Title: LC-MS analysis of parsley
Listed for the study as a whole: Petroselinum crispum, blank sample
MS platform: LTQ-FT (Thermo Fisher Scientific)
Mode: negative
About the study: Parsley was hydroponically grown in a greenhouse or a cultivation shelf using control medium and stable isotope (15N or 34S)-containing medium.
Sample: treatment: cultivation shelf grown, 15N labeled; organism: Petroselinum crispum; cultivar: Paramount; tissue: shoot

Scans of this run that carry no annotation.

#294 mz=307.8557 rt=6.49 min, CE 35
263.8232 <1.00>

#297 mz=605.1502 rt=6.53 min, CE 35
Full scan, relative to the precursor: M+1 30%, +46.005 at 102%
269.0467 <1.00> | 311.2553 <0.05> | 443.1810 <0.05> | 473.2287 <0.35> | 545.3154 <0.33> | 563.2629 <0.53>

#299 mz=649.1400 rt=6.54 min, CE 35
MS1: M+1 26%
500.2507 <0.05> | 560.9899 <0.09> | 603.6530 <0.23> | 605.6196 <0.22> | 606.2979 <1.00> | 606.9960 <0.06> | 626.8116 <0.07> | 627.7348 <0.06> | 628.5193 <0.33> | 629.7772 <0.05>

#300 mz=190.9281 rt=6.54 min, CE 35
146.8520 <1.00>

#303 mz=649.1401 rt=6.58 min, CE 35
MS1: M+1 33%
269.2172 <0.08> | 366.7283 <0.06> | 506.0292 <0.08> | 560.4344 <0.18> | 588.6936 <0.17> | 605.2643 <0.34> | 607.1935 <1.00> | 630.7979 <0.34> | 633.2435 <0.14>

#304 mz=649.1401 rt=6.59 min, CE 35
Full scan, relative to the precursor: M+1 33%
547.9534 <0.05> | 576.6835 <0.06> | 603.6871 <0.05> | 605.4285 <0.14> | 606.3040 <1.00> | 617.1708 <0.06> | 627.1438 <0.09> | 644.6655 <0.07>

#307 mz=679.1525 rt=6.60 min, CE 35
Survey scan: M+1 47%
533.2905 <0.05> | 563.1659 <0.05> | 632.8642 <0.15> | 635.3756 <1.00> | 656.2216 <0.09>

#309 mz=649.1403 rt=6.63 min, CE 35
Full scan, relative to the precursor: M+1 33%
285.1431 <0.17> | 488.1535 <0.31> | 604.9985 <0.68> | 606.4632 <0.15> | 607.3263 <1.00> | 619.2936 <0.13> | 627.5660 <0.15> | 628.5449 <0.99> | 629.8863 <0.71> | 637.1795 <0.26>

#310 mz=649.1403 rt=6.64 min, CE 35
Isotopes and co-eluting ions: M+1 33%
269.2212 <0.05> | 580.9789 <0.09> | 602.1580 <0.09> | 603.7651 <0.07> | 605.0781 <0.13> | 606.2895 <1.00> | 626.6626 <0.09> | 628.1851 <0.04> | 642.1609 <0.04>

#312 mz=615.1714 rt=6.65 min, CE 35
425.3497 <0.31> | 427.2626 <0.32> | 451.3054 <0.33> | 469.2031 <1.00> | 469.9723 <0.19> | 471.2712 <0.88> | 509.1275 <0.21> | 513.2762 <0.78> | 568.9245 <0.24> | 570.1721 <0.27>

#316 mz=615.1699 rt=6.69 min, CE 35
306.8528 <0.25> | 427.2262 <0.48> | 469.2119 <0.99> | 469.9800 <0.46> | 471.1285 <1.00> | 509.3149 <0.16> | 513.1932 <0.57> | 552.9932 <0.31> | 569.2225 <0.18> | 570.1401 <0.29>

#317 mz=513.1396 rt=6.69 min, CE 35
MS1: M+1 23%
162.9901 <0.65> | 349.1984 <1.00> | 367.0538 <0.21> | 424.9161 <0.14> | 469.2956 <0.56> | 485.0894 <0.06>

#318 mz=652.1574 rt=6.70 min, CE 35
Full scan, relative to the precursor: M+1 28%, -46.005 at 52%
324.2610 <0.23> | 344.0501 <0.10> | 522.0924 <0.21> | 549.8790 <0.18> | 561.8469 <0.10> | 589.9067 <0.11> | 605.9544 <0.58> | 629.1131 <1.00> | 630.4594 <0.13> | 631.8695 <0.33>

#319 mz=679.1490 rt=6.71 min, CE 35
317.1417 <0.04> | 563.4113 <0.07> | 632.8147 <0.09> | 633.4582 <0.16> | 635.1335 <1.00> | 642.6041 <0.04> | 655.7043 <0.11>

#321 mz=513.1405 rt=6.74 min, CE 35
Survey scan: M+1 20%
163.0657 <0.88> | 349.1827 <1.00> | 367.2628 <0.08> | 406.6864 <0.08> | 424.7070 <0.08> | 466.6934 <0.16> | 469.0991 <0.55> | 490.0074 <0.17> | 494.8432 <0.24> | 504.0764 <0.10>

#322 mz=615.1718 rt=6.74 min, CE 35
272.8751 <0.12> | 307.0506 <0.56> | 427.4221 <0.25> | 469.2939 <1.00> | 471.2454 <0.95> | 509.3303 <0.27> | 525.9408 <0.44> | 553.1977 <0.23> | 568.6853 <0.14> | 572.0815 <0.12>

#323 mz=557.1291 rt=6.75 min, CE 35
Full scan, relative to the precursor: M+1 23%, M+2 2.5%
467.8964 <0.05> | 496.3315 <0.04> | 513.1006 <0.18> | 514.2613 <1.00> | 534.7990 <0.06>

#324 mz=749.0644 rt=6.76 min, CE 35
456.3942 <0.05> | 478.4717 <0.05> | 616.4557 <0.06> | 659.0524 <0.10> | 663.2285 <0.08> | 702.2449 <0.06> | 703.0139 <1.00> | 709.7071 <0.13> | 715.8147 <0.05> | 725.8721 <0.18>

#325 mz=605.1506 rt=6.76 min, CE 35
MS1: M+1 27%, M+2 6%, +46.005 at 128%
269.1046 <1.00> | 270.1566 <0.34> | 311.3464 <0.08> | 473.2896 <0.43> | 474.2397 <0.17> | 531.7570 <0.06> | 545.2734 <0.32> | 546.2501 <0.10> | 563.3072 <0.39> | 564.3081 <0.30>

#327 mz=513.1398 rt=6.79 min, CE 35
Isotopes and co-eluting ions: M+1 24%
163.0495 <0.43> | 349.1498 <1.00> | 394.9860 <0.06> | 453.1222 <0.06> | 466.9319 <0.06> | 469.2806 <0.26> | 469.8992 <0.12> | 489.8706 <0.13> | 494.7360 <0.09> | 495.3680 <0.08>

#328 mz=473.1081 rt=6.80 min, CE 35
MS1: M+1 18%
268.0229 <0.35> | 269.1396 <1.00> | 311.0496 <0.09> | 413.3364 <0.08> | 427.8177 <0.06>

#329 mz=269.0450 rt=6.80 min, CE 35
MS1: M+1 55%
148.8986 <0.14> | 180.9198 <0.08> | 183.0149 <0.08> | 200.9582 <0.09> | 223.1225 <0.47> | 224.0341 <0.10> | 224.9679 <1.00> | 226.0492 <0.10> | 227.0074 <0.12> | 250.9276 <0.31>

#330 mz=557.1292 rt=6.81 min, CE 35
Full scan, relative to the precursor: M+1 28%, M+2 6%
379.6802 <0.05> | 411.7900 <0.19> | 486.0313 <0.15> | 511.7899 <0.11> | 513.3005 <0.06> | 514.2269 <1.00> | 521.2352 <0.21> | 534.5569 <0.06>

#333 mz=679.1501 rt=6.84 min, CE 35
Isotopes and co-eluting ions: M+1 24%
299.1482 <0.05> | 630.5849 <0.05> | 633.0113 <0.13> | 633.7132 <0.08> | 635.2827 <1.00> | 656.1627 <0.23>

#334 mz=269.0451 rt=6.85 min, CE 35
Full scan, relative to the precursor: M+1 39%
148.9554 <0.19> | 184.1821 <0.08> | 184.9977 <0.08> | 195.0336 <0.09> | 198.1355 <0.07> | 201.1072 <0.34> | 222.9851 <0.71> | 225.1211 <1.00> | 227.2265 <0.10> | 251.0119 <0.35>

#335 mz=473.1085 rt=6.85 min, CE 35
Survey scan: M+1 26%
267.9845 <0.24> | 269.1027 <1.00> | 270.0999 <0.12> | 311.0373 <0.06> | 414.0326 <0.06> | 428.1704 <0.04>

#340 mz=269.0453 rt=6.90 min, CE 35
148.9104 <0.31> | 181.1926 <0.26> | 197.0588 <0.06> | 201.1054 <0.06> | 202.1391 <0.07> | 223.0377 <1.00> | 225.0920 <0.76> | 226.1018 <0.05> | 241.0421 <0.13> | 250.8972 <0.50>

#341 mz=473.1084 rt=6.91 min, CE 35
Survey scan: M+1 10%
268.0838 <0.63> | 269.0954 <1.00> | 270.1238 <0.07> | 311.0873 <0.09> | 413.1622 <0.07> | 426.8754 <0.06>

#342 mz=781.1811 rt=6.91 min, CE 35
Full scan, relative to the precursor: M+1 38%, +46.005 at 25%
587.3638 <0.06> | 605.4623 <0.06> | 710.2586 <0.04> | 734.5231 <0.07> | 735.4431 <0.08> | 737.3218 <1.00> | 762.3495 <0.21>

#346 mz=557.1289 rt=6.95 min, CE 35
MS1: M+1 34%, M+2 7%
496.7863 <0.19> | 511.6720 <0.24> | 513.1603 <0.37> | 514.1767 <1.00> | 521.9476 <0.16>
